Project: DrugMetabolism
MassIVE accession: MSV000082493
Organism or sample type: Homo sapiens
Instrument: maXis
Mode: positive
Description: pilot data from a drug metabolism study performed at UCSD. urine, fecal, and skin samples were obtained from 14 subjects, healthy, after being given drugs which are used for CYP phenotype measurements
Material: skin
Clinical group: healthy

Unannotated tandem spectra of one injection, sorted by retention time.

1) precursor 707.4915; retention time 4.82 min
704.537 = 1; 707.492 = 100

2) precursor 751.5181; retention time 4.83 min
747.563 = 1; 751.517 = 100

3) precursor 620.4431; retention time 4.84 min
540.005 = 3; 620.443 = 100

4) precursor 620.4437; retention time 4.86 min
540.007 = 3; 620.443 = 100

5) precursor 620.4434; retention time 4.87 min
540.006 = 2; 620.443 = 100

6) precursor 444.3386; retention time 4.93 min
315.096 = 2; 333.107 = 2; 389.172 = 5; 444.339 = 100

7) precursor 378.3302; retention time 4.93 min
85.097 = 17; 89.056 = 49; 99.113 = 11; 107.067 = 6; 113.129 = 8; 114.131 = 2; 125.129 = 2; 127.146 = 8; 133.084 = 46; 134.087 = 4; 141.162 = 2; 151.095 = 8; 177.110 = 16; 183.210 = 3; 195.122 = 100; 196.125 = 11; 271.260 = 2; 378.332 = 27

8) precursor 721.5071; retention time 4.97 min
133.081 = 1; 311.251 = 1; 355.275 = 1; 717.457 = 1; 718.467 = 1; 718.544 = 1; 719.434 = 2; 721.506 = 100

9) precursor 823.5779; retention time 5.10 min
89.053 = 3; 184.078 = 3; 337.106 = 4; 369.292 = 2; 371.275 = 2; 395.372 = 2; 427.205 = 3; 481.357 = 2; 509.326 = 3; 789.446 = 2; 819.436 = 2; 819.506 = 3; 819.884 = 3; 820.482 = 3; 820.540 = 4; 821.493 = 5; 821.553 = 5; 823.572 = 100

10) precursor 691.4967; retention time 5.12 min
140.111 = 2; 184.070 = 2; 217.104 = 1; 337.108 = 5; 345.217 = 1; 355.285 = 1; 365.125 = 1; 387.224 = 1; 451.268 = 4; 452.269 = 2; 487.355 = 1; 489.355 = 2; 685.411 = 1; 687.941 = 3; 688.452 = 9; 689.393 = 3; 689.473 = 11; 691.493 = 100

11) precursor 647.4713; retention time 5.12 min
117.089 = 2; 125.092 = 2; 127.073 = 2; 175.109 = 2; 223.131 = 2; 239.173 = 2; 283.260 = 2; 293.207 = 2; 337.103 = 36; 338.113 = 3; 494.301 = 2; 556.413 = 2; 584.849 = 2; 644.369 = 2; 644.442 = 5; 644.942 = 2; 645.435 = 11; 647.467 = 100

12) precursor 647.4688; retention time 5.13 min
133.083 = 1; 133.099 = 2; 149.093 = 1; 307.721 = 1; 336.949 = 1; 337.105 = 22; 338.105 = 2; 338.135 = 1; 457.340 = 1; 483.359 = 1; 495.827 = 1; 638.377 = 1; 643.919 = 2; 644.396 = 2; 644.441 = 4; 644.527 = 2; 645.455 = 8; 647.470 = 100

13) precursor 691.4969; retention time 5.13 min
117.090 = 1; 133.086 = 1; 163.144 = 1; 175.146 = 1; 184.072 = 1; 337.104 = 1; 365.136 = 2; 375.202 = 1; 451.267 = 1; 489.361 = 1; 503.287 = 1; 575.312 = 1; 681.431 = 1; 687.476 = 1; 688.462 = 3; 689.331 = 1; 689.460 = 6; 691.497 = 100

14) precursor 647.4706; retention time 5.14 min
153.093 = 1; 221.131 = 1; 281.252 = 1; 294.207 = 1; 337.107 = 16; 338.111 = 2; 365.133 = 1; 439.359 = 1; 457.329 = 2; 471.267 = 1; 489.318 = 1; 550.275 = 1; 552.342 = 1; 633.418 = 1; 644.444 = 4; 645.382 = 3; 645.437 = 7; 647.470 = 100

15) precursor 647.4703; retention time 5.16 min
133.096 = 1; 177.121 = 1; 259.206 = 1; 281.244 = 1; 292.241 = 1; 337.104 = 18; 338.111 = 1; 349.200 = 1; 395.369 = 1; 439.350 = 1; 458.335 = 1; 498.831 = 1; 599.069 = 1; 627.437 = 1; 638.191 = 1; 644.429 = 2; 645.421 = 5; 647.471 = 100

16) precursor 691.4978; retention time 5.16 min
154.065 = 1; 237.159 = 1; 281.246 = 4; 337.093 = 2; 349.272 = 1; 379.274 = 1; 415.236 = 1; 437.240 = 2; 451.321 = 1; 492.409 = 2; 510.421 = 2; 528.420 = 2; 658.469 = 1; 671.438 = 1; 688.463 = 4; 689.427 = 6; 689.483 = 8; 691.496 = 100

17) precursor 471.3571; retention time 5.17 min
171.117 = 2; 191.176 = 2; 217.112 = 1; 219.138 = 1; 245.192 = 1; 313.272 = 1; 383.340 = 2; 397.287 = 2; 423.332 = 2; 425.336 = 3; 435.321 = 2; 451.321 = 2; 453.335 = 13; 454.340 = 6; 454.387 = 1; 455.356 = 3; 469.331 = 6; 471.363 = 100

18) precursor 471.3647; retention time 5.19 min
125.059 = 1; 133.098 = 1; 143.062 = 1; 169.084 = 1; 189.158 = 1; 219.142 = 1; 219.170 = 2; 383.331 = 1; 425.322 = 1; 425.350 = 1; 439.311 = 1; 451.374 = 1; 453.335 = 7; 454.347 = 2; 455.347 = 2; 469.289 = 2; 469.333 = 6; 471.367 = 100

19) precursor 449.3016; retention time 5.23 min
81.067 = 1; 109.095 = 2; 123.118 = 2; 133.081 = 2; 177.115 = 3; 239.148 = 4; 369.297 = 22; 370.301 = 5; 395.295 = 2; 411.356 = 1; 413.345 = 3; 429.335 = 3; 431.316 = 2; 431.365 = 2; 446.815 = 1; 447.265 = 2; 447.308 = 7; 449.304 = 100

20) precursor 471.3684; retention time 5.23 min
119.083 = 1; 161.131 = 1; 263.234 = 2; 281.245 = 2; 299.264 = 3; 411.331 = 3; 412.341 = 2; 435.328 = 1; 437.339 = 7; 438.343 = 2; 453.342 = 2; 454.334 = 1; 455.350 = 6; 456.352 = 2; 457.343 = 1; 468.322 = 1; 469.350 = 4; 471.366 = 100

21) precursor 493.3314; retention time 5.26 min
125.135 = 2; 134.095 = 2; 171.088 = 2; 177.132 = 2; 207.102 = 2; 211.095 = 2; 271.177 = 2; 311.265 = 2; 311.289 = 2; 365.190 = 2; 385.141 = 3; 413.325 = 25; 414.327 = 8; 449.310 = 6; 477.351 = 2; 490.396 = 2; 491.334 = 8; 493.330 = 100

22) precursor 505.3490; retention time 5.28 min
113.124 = 2; 149.009 = 1; 177.110 = 2; 193.118 = 2; 209.879 = 1; 219.210 = 1; 233.194 = 1; 260.125 = 1; 269.247 = 2; 281.248 = 2; 287.186 = 1; 442.337 = 2; 449.315 = 2; 497.351 = 1; 502.377 = 13; 503.334 = 5; 503.829 = 2; 505.351 = 100

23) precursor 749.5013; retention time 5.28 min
123.081 = 3; 153.028 = 3; 177.109 = 3; 221.143 = 3; 256.232 = 3; 337.115 = 6; 397.197 = 3; 435.281 = 3; 435.315 = 5; 437.295 = 2; 584.441 = 3; 595.419 = 3; 599.405 = 2; 745.498 = 10; 746.449 = 8; 746.517 = 9; 747.509 = 15; 749.500 = 100

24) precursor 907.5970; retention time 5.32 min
277.215 = 2; 281.247 = 3; 413.338 = 2; 449.313 = 2; 478.345 = 2; 515.261 = 2; 527.264 = 3; 601.278 = 3; 601.315 = 7; 602.312 = 5; 903.508 = 2; 903.563 = 3; 903.647 = 6; 904.588 = 4; 904.641 = 5; 905.544 = 3; 905.587 = 6; 907.596 = 100

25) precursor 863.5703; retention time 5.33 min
281.247 = 1; 284.318 = 1; 496.348 = 1; 545.344 = 1; 547.362 = 1; 560.291 = 1; 626.389 = 1; 725.674 = 1; 859.521 = 1; 859.571 = 3; 859.614 = 2; 860.012 = 1; 860.552 = 3; 860.619 = 3; 861.421 = 1; 861.518 = 3; 861.584 = 4; 863.569 = 100

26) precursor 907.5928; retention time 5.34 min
413.332 = 4; 455.356 = 4; 457.375 = 3; 559.290 = 5; 560.314 = 4; 561.286 = 3; 601.316 = 3; 621.357 = 3; 653.216 = 4; 653.819 = 3; 903.367 = 4; 903.538 = 11; 903.648 = 16; 904.534 = 4; 904.608 = 8; 905.517 = 6; 905.590 = 7; 907.593 = 100

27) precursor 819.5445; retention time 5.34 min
281.252 = 1; 282.252 = 1; 283.261 = 1; 295.183 = 1; 365.144 = 1; 395.268 = 1; 479.309 = 1; 508.314 = 1; 815.481 = 2; 815.593 = 3; 815.663 = 1; 816.036 = 1; 816.482 = 1; 816.599 = 2; 817.378 = 1; 817.500 = 3; 817.548 = 3; 819.543 = 100

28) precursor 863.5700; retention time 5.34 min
203.138 = 2; 337.103 = 2; 463.315 = 2; 559.266 = 2; 559.296 = 2; 561.259 = 2; 648.959 = 2; 676.590 = 2; 859.519 = 4; 859.601 = 9; 860.516 = 2; 860.573 = 2; 860.616 = 5; 861.097 = 2; 861.266 = 2; 861.534 = 7; 861.586 = 7; 863.569 = 100

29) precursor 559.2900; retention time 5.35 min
80.054 = 3; 134.089 = 3; 145.097 = 3; 151.081 = 3; 163.148 = 3; 263.197 = 4; 274.160 = 3; 278.226 = 3; 333.122 = 3; 349.324 = 4; 401.177 = 3; 439.343 = 3; 556.386 = 6; 557.270 = 3; 557.342 = 14; 557.398 = 14; 557.473 = 3; 559.288 = 100

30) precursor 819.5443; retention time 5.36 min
184.075 = 2; 281.252 = 2; 337.106 = 2; 365.138 = 2; 369.318 = 1; 477.325 = 1; 503.291 = 1; 507.362 = 1; 515.267 = 1; 516.264 = 2; 815.552 = 4; 816.523 = 2; 816.578 = 2; 817.458 = 2; 817.519 = 6; 817.555 = 5; 817.711 = 2; 819.543 = 100

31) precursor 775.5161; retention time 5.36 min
214.156 = 1; 282.250 = 1; 283.269 = 1; 294.126 = 1; 337.110 = 2; 380.241 = 1; 384.475 = 1; 463.332 = 2; 477.335 = 2; 741.331 = 1; 771.464 = 2; 771.521 = 3; 771.563 = 3; 771.999 = 2; 772.469 = 1; 772.533 = 2; 773.504 = 3; 775.517 = 100

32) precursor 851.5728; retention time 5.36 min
93.064 = 2; 133.101 = 3; 177.111 = 2; 213.114 = 2; 267.834 = 2; 279.205 = 2; 423.321 = 4; 507.369 = 3; 836.551 = 3; 847.538 = 5; 847.578 = 8; 847.646 = 3; 848.408 = 4; 848.558 = 10; 848.627 = 4; 849.536 = 10; 849.602 = 14; 851.570 = 100

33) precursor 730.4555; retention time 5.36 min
113.132 = 3; 217.098 = 4; 281.254 = 3; 283.266 = 12; 283.299 = 5; 284.264 = 5; 415.355 = 3; 461.300 = 3; 709.504 = 4; 713.295 = 5; 726.507 = 5; 727.443 = 10; 727.492 = 12; 727.981 = 10; 728.478 = 18; 728.563 = 4; 728.813 = 5; 730.458 = 100

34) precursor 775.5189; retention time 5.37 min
115.107 = 1; 281.248 = 1; 282.253 = 1; 283.267 = 1; 337.110 = 3; 365.138 = 1; 437.342 = 1; 467.316 = 1; 471.339 = 1; 771.504 = 2; 771.566 = 3; 772.009 = 1; 772.453 = 2; 772.563 = 2; 773.453 = 1; 773.504 = 3; 773.593 = 1; 775.517 = 100

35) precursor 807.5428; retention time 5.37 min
176.140 = 2; 179.181 = 2; 243.155 = 2; 309.128 = 2; 337.106 = 5; 359.199 = 2; 366.141 = 7; 482.278 = 2; 487.331 = 2; 495.338 = 2; 497.356 = 2; 803.482 = 2; 803.561 = 5; 803.666 = 2; 804.515 = 12; 804.999 = 2; 805.560 = 15; 807.543 = 100

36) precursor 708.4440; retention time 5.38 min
103.072 = 4; 210.119 = 2; 215.151 = 2; 235.173 = 2; 281.249 = 23; 282.253 = 4; 283.263 = 6; 284.267 = 3; 285.269 = 2; 365.134 = 11; 366.135 = 4; 429.374 = 2; 705.358 = 2; 705.457 = 10; 705.972 = 6; 706.470 = 11; 706.776 = 2; 708.445 = 100

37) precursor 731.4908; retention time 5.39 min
177.111 = 1; 281.245 = 1; 283.259 = 1; 311.209 = 1; 337.102 = 2; 407.312 = 1; 441.202 = 1; 457.335 = 1; 712.899 = 1; 727.463 = 1; 727.527 = 2; 727.974 = 1; 728.426 = 1; 728.530 = 2; 728.943 = 1; 729.352 = 1; 729.502 = 5; 731.490 = 100

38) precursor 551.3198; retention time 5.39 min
170.058 = 1; 221.145 = 1; 244.173 = 1; 268.209 = 2; 277.221 = 2; 283.268 = 2; 295.218 = 2; 355.067 = 2; 451.264 = 4; 452.273 = 2; 477.246 = 2; 531.437 = 1; 548.334 = 2; 548.613 = 2; 549.298 = 6; 549.375 = 19; 549.418 = 3; 551.318 = 100

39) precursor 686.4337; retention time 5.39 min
103.072 = 2; 183.208 = 2; 184.127 = 2; 227.131 = 2; 239.127 = 2; 281.251 = 2; 283.263 = 10; 284.266 = 4; 295.215 = 2; 312.229 = 2; 337.116 = 2; 347.266 = 2; 365.142 = 3; 371.233 = 1; 683.483 = 6; 683.953 = 9; 684.465 = 7; 686.433 = 100

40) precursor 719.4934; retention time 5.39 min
117.089 = 1; 233.097 = 1; 270.256 = 1; 283.257 = 2; 337.107 = 2; 369.309 = 1; 419.287 = 1; 676.875 = 1; 687.468 = 1; 715.446 = 2; 715.484 = 2; 716.283 = 1; 716.454 = 7; 716.548 = 1; 716.962 = 4; 717.496 = 11; 717.935 = 1; 719.494 = 100

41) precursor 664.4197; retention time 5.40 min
147.099 = 2; 165.090 = 2; 281.247 = 16; 282.251 = 3; 283.264 = 10; 284.265 = 2; 337.104 = 9; 338.106 = 2; 347.266 = 2; 419.337 = 1; 607.392 = 2; 661.426 = 8; 661.449 = 9; 661.940 = 14; 662.439 = 15; 662.543 = 2; 662.914 = 2; 664.420 = 100

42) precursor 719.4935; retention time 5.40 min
103.077 = 1; 117.096 = 1; 135.109 = 2; 193.082 = 1; 283.265 = 2; 337.103 = 2; 365.144 = 2; 389.314 = 1; 421.346 = 2; 435.314 = 1; 441.952 = 1; 715.448 = 3; 716.462 = 15; 716.963 = 13; 717.482 = 12; 717.569 = 2; 717.974 = 2; 719.489 = 100

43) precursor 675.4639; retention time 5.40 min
123.039 = 2; 165.085 = 1; 283.267 = 8; 284.271 = 3; 337.102 = 7; 365.139 = 8; 366.142 = 1; 373.272 = 2; 419.328 = 1; 421.232 = 2; 425.340 = 1; 425.385 = 1; 615.327 = 1; 664.369 = 1; 672.470 = 4; 673.409 = 4; 673.485 = 9; 675.463 = 100

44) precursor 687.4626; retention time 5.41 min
150.147 = 2; 219.118 = 2; 282.252 = 2; 283.264 = 4; 391.241 = 2; 423.364 = 2; 671.314 = 2; 683.951 = 3; 684.462 = 7; 684.516 = 3; 684.937 = 2; 684.981 = 2; 685.430 = 3; 685.469 = 5; 685.780 = 2; 685.873 = 2; 685.917 = 2; 687.465 = 100

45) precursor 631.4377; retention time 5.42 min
89.058 = 1; 103.071 = 3; 117.085 = 1; 132.100 = 1; 134.090 = 2; 147.097 = 2; 195.111 = 2; 241.193 = 1; 283.264 = 9; 284.265 = 5; 340.123 = 1; 351.243 = 1; 355.071 = 1; 611.508 = 1; 628.439 = 3; 629.339 = 1; 629.443 = 12; 631.438 = 100

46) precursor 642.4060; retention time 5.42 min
83.083 = 2; 102.057 = 2; 228.145 = 2; 247.843 = 2; 283.264 = 10; 284.263 = 3; 325.197 = 2; 337.109 = 2; 539.307 = 2; 600.228 = 2; 631.415 = 2; 638.445 = 2; 639.425 = 4; 639.854 = 2; 639.929 = 9; 640.348 = 2; 640.436 = 12; 642.405 = 100

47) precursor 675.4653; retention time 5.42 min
213.157 = 2; 221.116 = 2; 283.260 = 3; 284.269 = 3; 337.109 = 6; 349.181 = 2; 365.137 = 16; 366.137 = 4; 611.843 = 2; 642.899 = 2; 671.427 = 2; 671.465 = 2; 672.430 = 22; 672.938 = 18; 673.437 = 9; 673.476 = 11; 673.936 = 2; 675.464 = 100

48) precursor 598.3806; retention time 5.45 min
103.076 = 2; 133.084 = 5; 175.136 = 2; 177.116 = 3; 206.140 = 2; 221.140 = 2; 231.205 = 2; 281.247 = 2; 283.262 = 13; 299.293 = 3; 483.372 = 2; 581.462 = 6; 595.303 = 2; 595.345 = 2; 595.409 = 7; 595.902 = 6; 596.412 = 8; 598.379 = 100

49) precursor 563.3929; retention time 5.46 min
103.073 = 10; 124.047 = 12; 165.085 = 12; 207.100 = 14; 207.135 = 79; 208.140 = 16; 249.145 = 8; 251.126 = 22; 266.146 = 16; 267.155 = 24; 283.264 = 43; 284.272 = 7; 298.139 = 27; 409.256 = 7; 560.420 = 100; 561.370 = 13; 561.425 = 33; 563.392 = 59

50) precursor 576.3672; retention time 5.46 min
89.061 = 2; 117.955 = 2; 133.081 = 3; 229.088 = 2; 239.129 = 2; 267.152 = 2; 279.195 = 2; 283.265 = 17; 289.243 = 2; 300.235 = 2; 337.105 = 8; 501.376 = 3; 573.343 = 2; 573.378 = 4; 573.421 = 4; 573.888 = 3; 574.394 = 6; 576.368 = 100

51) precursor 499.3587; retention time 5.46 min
123.081 = 4; 171.094 = 3; 227.127 = 3; 245.146 = 3; 313.278 = 3; 381.296 = 5; 404.121 = 2; 425.354 = 2; 439.366 = 4; 455.380 = 4; 478.391 = 3; 479.359 = 3; 481.381 = 5; 483.359 = 5; 496.339 = 7; 497.285 = 23; 497.370 = 19; 499.359 = 100

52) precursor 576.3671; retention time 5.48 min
217.127 = 2; 223.078 = 2; 224.134 = 2; 261.143 = 2; 261.189 = 2; 267.120 = 3; 281.250 = 2; 283.263 = 14; 321.154 = 2; 363.257 = 2; 413.380 = 2; 541.428 = 2; 573.306 = 2; 573.354 = 2; 573.411 = 8; 573.887 = 7; 574.385 = 8; 576.366 = 100

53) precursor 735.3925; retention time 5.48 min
133.084 = 1; 138.086 = 1; 267.149 = 1; 278.196 = 1; 283.110 = 1; 286.860 = 1; 309.285 = 1; 337.100 = 2; 365.931 = 1; 615.446 = 3; 655.444 = 2; 731.413 = 1; 731.524 = 7; 732.476 = 4; 732.532 = 5; 733.496 = 3; 733.534 = 4; 735.394 = 100

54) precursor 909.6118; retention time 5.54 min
89.054 = 1; 133.081 = 1; 283.268 = 1; 284.268 = 2; 305.245 = 1; 430.298 = 1; 441.238 = 1; 444.359 = 1; 447.302 = 1; 447.343 = 1; 495.262 = 1; 593.323 = 1; 809.565 = 1; 905.647 = 4; 906.596 = 1; 906.666 = 1; 907.610 = 4; 909.611 = 100

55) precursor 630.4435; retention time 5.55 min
117.088 = 23; 157.100 = 19; 175.130 = 16; 186.123 = 47; 233.174 = 28; 273.191 = 22; 389.259 = 19; 411.258 = 13; 425.377 = 29; 447.298 = 18; 593.389 = 19; 603.414 = 13; 627.401 = 100; 627.899 = 43; 628.406 = 31; 628.455 = 24; 628.506 = 19; 628.895 = 18

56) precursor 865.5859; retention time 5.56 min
215.141 = 1; 281.254 = 1; 283.267 = 3; 284.268 = 1; 321.234 = 1; 449.327 = 1; 523.364 = 1; 547.388 = 1; 548.348 = 1; 549.384 = 1; 765.540 = 1; 861.578 = 2; 861.639 = 4; 862.270 = 1; 862.503 = 1; 862.626 = 2; 863.584 = 5; 865.585 = 100

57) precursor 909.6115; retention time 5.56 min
149.092 = 1; 283.263 = 2; 423.320 = 1; 449.260 = 1; 493.338 = 1; 495.354 = 1; 496.357 = 1; 509.344 = 1; 523.353 = 1; 882.071 = 1; 905.606 = 3; 905.664 = 2; 906.581 = 1; 906.660 = 1; 907.518 = 1; 907.598 = 6; 907.644 = 4; 909.611 = 100

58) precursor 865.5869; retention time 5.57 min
283.264 = 1; 403.325 = 1; 441.257 = 1; 445.327 = 1; 525.277 = 1; 549.382 = 1; 861.557 = 2; 861.638 = 2; 862.527 = 1; 862.633 = 2; 863.571 = 6; 865.586 = 100

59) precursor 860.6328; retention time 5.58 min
130.052 = 9; 133.086 = 10; 177.114 = 8; 281.251 = 8; 283.263 = 73; 284.265 = 13; 333.291 = 10; 337.105 = 11; 339.288 = 8; 365.143 = 9; 449.337 = 18; 477.322 = 10; 531.361 = 8; 607.402 = 10; 857.505 = 16; 857.606 = 39; 858.597 = 28; 860.631 = 100

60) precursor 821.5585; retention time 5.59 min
108.084 = 1; 284.267 = 2; 339.113 = 1; 365.136 = 1; 817.531 = 1; 817.601 = 2; 818.507 = 1; 818.569 = 1; 818.605 = 2; 819.557 = 6; 821.559 = 100

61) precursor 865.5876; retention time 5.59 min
190.122 = 2; 283.251 = 4; 293.209 = 2; 309.276 = 2; 439.253 = 2; 495.367 = 3; 495.442 = 2; 564.303 = 2; 565.292 = 2; 573.405 = 2; 633.431 = 2; 703.471 = 2; 713.445 = 2; 861.621 = 5; 862.562 = 7; 862.632 = 2; 863.567 = 14; 865.585 = 100

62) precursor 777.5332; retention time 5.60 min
175.136 = 1; 283.264 = 2; 284.265 = 1; 337.107 = 4; 338.106 = 1; 463.313 = 1; 465.344 = 1; 467.346 = 1; 554.365 = 1; 773.520 = 1; 773.578 = 3; 774.392 = 1; 774.533 = 1; 774.578 = 1; 775.442 = 1; 775.522 = 6; 775.642 = 1; 777.533 = 100

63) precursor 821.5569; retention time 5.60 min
98.099 = 1; 203.108 = 2; 283.257 = 2; 284.271 = 2; 335.222 = 1; 337.108 = 2; 365.133 = 1; 367.209 = 1; 507.358 = 2; 800.536 = 1; 817.470 = 1; 817.530 = 2; 817.595 = 3; 818.548 = 3; 818.634 = 2; 819.486 = 2; 819.564 = 12; 821.559 = 100

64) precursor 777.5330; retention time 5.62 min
267.848 = 1; 283.263 = 1; 284.270 = 1; 337.103 = 3; 445.377 = 1; 463.237 = 1; 465.337 = 1; 597.520 = 1; 773.485 = 1; 773.533 = 1; 773.586 = 1; 774.130 = 1; 774.392 = 1; 774.522 = 2; 774.593 = 1; 775.396 = 1; 775.513 = 6; 777.532 = 100

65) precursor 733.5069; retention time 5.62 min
117.089 = 1; 133.089 = 1; 261.112 = 1; 337.108 = 2; 404.235 = 1; 419.329 = 1; 489.355 = 1; 595.424 = 1; 601.278 = 1; 629.418 = 1; 668.370 = 1; 730.382 = 1; 730.468 = 1; 730.555 = 2; 731.384 = 1; 731.430 = 1; 731.494 = 11; 733.507 = 100

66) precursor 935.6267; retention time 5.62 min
233.160 = 2; 300.214 = 3; 309.281 = 7; 336.213 = 2; 446.374 = 3; 463.337 = 3; 486.366 = 3; 490.373 = 4; 527.342 = 3; 557.997 = 2; 624.336 = 3; 931.540 = 4; 931.624 = 11; 931.663 = 14; 932.673 = 13; 933.564 = 4; 933.639 = 8; 935.626 = 100

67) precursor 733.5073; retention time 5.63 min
175.132 = 2; 195.145 = 1; 199.146 = 1; 207.099 = 1; 283.264 = 1; 292.239 = 1; 337.103 = 1; 676.654 = 1; 729.472 = 1; 729.576 = 1; 730.411 = 1; 730.455 = 2; 730.497 = 3; 730.571 = 1; 731.305 = 1; 731.467 = 4; 731.522 = 5; 733.508 = 100

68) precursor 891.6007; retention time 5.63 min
159.134 = 3; 221.081 = 2; 239.165 = 2; 311.286 = 3; 371.237 = 2; 431.246 = 2; 445.366 = 2; 467.356 = 2; 477.334 = 2; 508.381 = 2; 548.339 = 2; 887.576 = 4; 887.646 = 11; 888.594 = 4; 888.646 = 12; 889.574 = 4; 889.650 = 7; 891.600 = 100

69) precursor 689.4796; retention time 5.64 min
137.100 = 2; 283.257 = 1; 284.261 = 1; 317.217 = 2; 320.223 = 1; 375.300 = 1; 379.216 = 1; 423.084 = 1; 519.214 = 1; 531.386 = 2; 549.506 = 1; 550.365 = 2; 685.511 = 1; 686.462 = 2; 686.942 = 1; 687.398 = 1; 687.502 = 16; 689.481 = 100

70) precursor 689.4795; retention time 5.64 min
89.057 = 1; 207.034 = 1; 263.170 = 1; 283.265 = 1; 284.269 = 1; 337.110 = 1; 391.215 = 1; 433.246 = 1; 522.317 = 1; 587.381 = 1; 617.418 = 1; 685.448 = 1; 686.451 = 2; 686.505 = 1; 687.396 = 2; 687.465 = 12; 687.937 = 1; 689.480 = 100

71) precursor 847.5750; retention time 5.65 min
200.143 = 2; 261.191 = 2; 279.861 = 2; 310.274 = 2; 337.104 = 3; 384.321 = 2; 413.372 = 2; 424.334 = 2; 479.343 = 2; 697.508 = 2; 843.491 = 2; 843.623 = 13; 844.518 = 2; 844.621 = 11; 845.509 = 5; 845.529 = 5; 845.594 = 6; 847.573 = 100

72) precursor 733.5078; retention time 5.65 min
117.088 = 2; 157.106 = 2; 182.165 = 2; 221.149 = 2; 233.172 = 3; 247.835 = 2; 337.107 = 4; 550.497 = 3; 651.097 = 2; 730.444 = 4; 730.491 = 3; 730.545 = 2; 731.315 = 2; 731.385 = 4; 731.440 = 5; 731.492 = 19; 731.937 = 2; 733.508 = 100

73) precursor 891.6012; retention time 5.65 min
87.040 = 5; 149.088 = 6; 283.281 = 4; 303.225 = 4; 309.291 = 4; 310.293 = 4; 322.138 = 4; 427.350 = 4; 465.330 = 6; 482.306 = 4; 723.475 = 4; 887.625 = 20; 888.548 = 6; 888.647 = 12; 889.432 = 4; 889.559 = 4; 889.637 = 8; 891.600 = 100

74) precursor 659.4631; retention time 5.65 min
99.079 = 42; 117.088 = 43; 157.102 = 20; 157.124 = 30; 175.132 = 46; 186.122 = 65; 215.146 = 100; 233.174 = 24; 244.171 = 44; 247.824 = 22; 302.212 = 23; 389.249 = 33; 438.286 = 27; 438.784 = 23; 563.361 = 22; 621.432 = 31; 639.442 = 24; 657.490 = 82
